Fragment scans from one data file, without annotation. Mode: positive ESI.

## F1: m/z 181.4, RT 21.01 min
mass/charge | rel_int
:--- | :---
69.9 | 6.42
96.9 | 4.46
111.9 | 5.16
118.8 | 79.15
119.8 | 5.74
124.9 | 26.51
135.0 | 3.33
135.9 | 25.42
137.0 | 10.23
138.0 | 6.49
139.8 | 25.49
152.0 | 3.72
152.9 | 22.84
154.0 | 28.00
155.0 | 4.62
163.0 | 14.10
163.9 | 16.93
164.9 | 100.00

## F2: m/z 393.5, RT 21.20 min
mass/charge | rel_int
:--- | :---
160.9 | 16.37
175.0 | 35.06
226.0 | 5.87
230.1 | 15.36
238.0 | 42.53
239.1 | 27.44
240.0 | 6.91
252.1 | 53.08
253.1 | 30.71
278.1 | 5.87
280.2 | 8.25
281.1 | 9.56
292.1 | 9.81
294.2 | 9.74
295.2 | 38.79
296.2 | 8.89
306.1 | 10.02
320.1 | 10.21
334.1 | 8.61
335.2 | 5.82
360.2 | 16.13
361.3 | 7.24
362.3 | 11.30
375.2 | 12.54
376.3 | 7.58
377.2 | 100.00
378.2 | 29.49
379.2 | 85.50

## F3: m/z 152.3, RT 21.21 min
mass/charge | rel_int
:--- | :---
80.9 | 5.09
95.0 | 7.45
96.0 | 3.83
105.9 | 3.15
107.0 | 4.67
108.0 | 9.34
109.0 | 10.85
109.8 | 100.00
110.8 | 61.33
122.9 | 20.18
123.9 | 18.74
124.9 | 6.56
127.8 | 23.29
128.9 | 18.23
130.9 | 3.41
133.0 | 8.84
133.8 | 37.08
134.9 | 25.54
139.6 | 7.71
142.1 | 3.48
143.0 | 4.95

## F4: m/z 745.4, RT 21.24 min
mass/charge | rel_int
:--- | :---
319.2 | 73.68
320.3 | 40.23
401.3 | 37.04
402.2 | 45.17
425.2 | 41.26
426.2 | 84.18
427.3 | 5.41
543.4 | 20.57
544.4 | 62.06
545.4 | 12.70
597.1 | 5.49
598.1 | 6.75
599.1 | 5.03
617.5 | 8.09
625.3 | 21.36
626.3 | 100.00
627.4 | 12.50
630.3 | 5.23
670.9 | 11.54
684.2 | 4.79
699.9 | 5.08
701.4 | 6.14
709.1 | 8.50
723.6 | 6.54
726.2 | 47.63
727.2 | 33.81
728.1 | 11.18
734.7 | 7.09

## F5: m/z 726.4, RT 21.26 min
mass/charge | rel_int
:--- | :---
402.2 | 7.79
544.4 | 11.38
557.2 | 4.14
564.1 | 4.64
568.3 | 15.60
570.7 | 11.52
574.1 | 9.63
577.1 | 5.32
580.6 | 4.53
598.1 | 22.35
612.4 | 10.35
629.1 | 9.49
651.1 | 9.52
660.0 | 8.93
682.6 | 16.22
683.5 | 4.23
685.3 | 8.95
690.3 | 34.55
691.2 | 4.06
696.4 | 5.13
708.5 | 75.49
709.2 | 100.00
710.7 | 17.72
718.0 | 3.92

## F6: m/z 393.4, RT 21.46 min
mass/charge | rel_int
:--- | :---
161.0 | 16.67
175.0 | 31.18
230.1 | 16.47
238.0 | 46.88
239.0 | 27.51
240.0 | 7.92
252.0 | 52.39
253.1 | 24.60
266.1 | 7.21
278.1 | 7.23
280.1 | 8.22
281.1 | 8.52
292.1 | 9.52
293.1 | 8.00
294.1 | 9.93
295.1 | 39.89
296.1 | 8.33
306.2 | 9.70
308.2 | 7.50
320.2 | 8.64
334.2 | 7.18
360.2 | 16.28
361.2 | 7.23
362.2 | 10.88
375.2 | 13.43
377.2 | 100.00
378.2 | 24.56
379.2 | 94.43

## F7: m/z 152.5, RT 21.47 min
mass/charge | rel_int
:--- | :---
109.0 | 3.36
109.9 | 17.88
110.8 | 100.00
111.9 | 6.69
123.0 | 4.24
124.0 | 24.90
125.0 | 13.27
128.9 | 23.56
133.8 | 29.39
134.8 | 35.08
137.0 | 3.47
142.6 | 3.67

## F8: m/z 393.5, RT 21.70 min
mass/charge | rel_int
:--- | :---
161.0 | 15.04
175.0 | 30.20
226.1 | 6.15
230.1 | 18.79
238.1 | 44.14
239.1 | 27.54
240.0 | 8.07
252.1 | 52.10
253.0 | 29.69
266.0 | 6.02
278.1 | 7.25
280.1 | 6.53
281.2 | 9.00
292.1 | 7.76
294.1 | 7.99
295.1 | 39.11
296.1 | 7.78
306.1 | 9.68
320.2 | 9.07
334.2 | 6.70
360.2 | 16.06
361.2 | 6.49
362.2 | 9.79
375.3 | 12.95
376.4 | 9.48
377.2 | 100.00
378.2 | 27.61
379.2 | 92.92

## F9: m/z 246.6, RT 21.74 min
mass/charge | rel_int
:--- | :---
129.0 | 7.52
156.0 | 3.57
163.1 | 12.47
177.0 | 7.87
182.0 | 3.14
185.9 | 95.02
187.0 | 6.73
190.1 | 27.76
191.0 | 8.80
200.0 | 8.68
201.2 | 13.72
202.1 | 61.67
203.2 | 5.84
203.9 | 29.98
204.7 | 6.99
217.0 | 10.06
218.0 | 35.67
219.1 | 53.03
220.1 | 7.40
221.1 | 3.07
223.0 | 12.92
228.0 | 100.00
229.1 | 61.72
230.1 | 13.93
231.0 | 8.87
233.0 | 3.07
236.6 | 12.88
237.2 | 6.83

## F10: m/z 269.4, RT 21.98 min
mass/charge | rel_int
:--- | :---
135.9 | 100.00
137.0 | 11.25
165.0 | 3.48
209.0 | 6.09
210.0 | 6.68
211.1 | 16.97
223.2 | 3.49
224.0 | 7.60
225.0 | 5.30
226.0 | 5.55
228.1 | 3.05
239.0 | 3.83
240.1 | 5.35
241.0 | 4.90
242.1 | 5.89
250.1 | 35.84
251.1 | 17.86
252.1 | 23.60
253.1 | 49.07
254.1 | 4.17
259.9 | 3.11
260.6 | 3.39
261.3 | 4.29

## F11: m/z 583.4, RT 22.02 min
mass/charge | rel_int
:--- | :---
227.0 | 3.92
269.1 | 3.77
337.2 | 10.21
351.3 | 4.94
364.4 | 6.12
365.3 | 8.22
381.2 | 24.54
418.3 | 4.85
420.3 | 32.71
421.2 | 10.98
422.3 | 3.49
423.2 | 9.72
438.3 | 3.02
466.3 | 7.09
467.3 | 3.17
481.2 | 12.35
482.2 | 100.00
483.3 | 33.64
497.4 | 3.56
499.3 | 61.18
500.1 | 19.62
500.7 | 3.90
536.4 | 12.61
565.2 | 9.47

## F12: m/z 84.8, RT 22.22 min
mass/charge | rel_int
:--- | :---
55.8 | 36.72
56.8 | 100.00
66.8 | 37.43

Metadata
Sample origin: Streptomyces coelicolor
Instrument: LTQ FT
Preparation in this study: nanoDESI-MS directly from colonies on agar; polar and non-polar extraction solvents; LTQ FT instrument.
Sample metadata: material: colony on agar; treatment: untreated control; time: day 5; method: nanoDESI-MS polar
Dataset: Streptomyces coelicolor vs. bacterial signaling molecules
Accession: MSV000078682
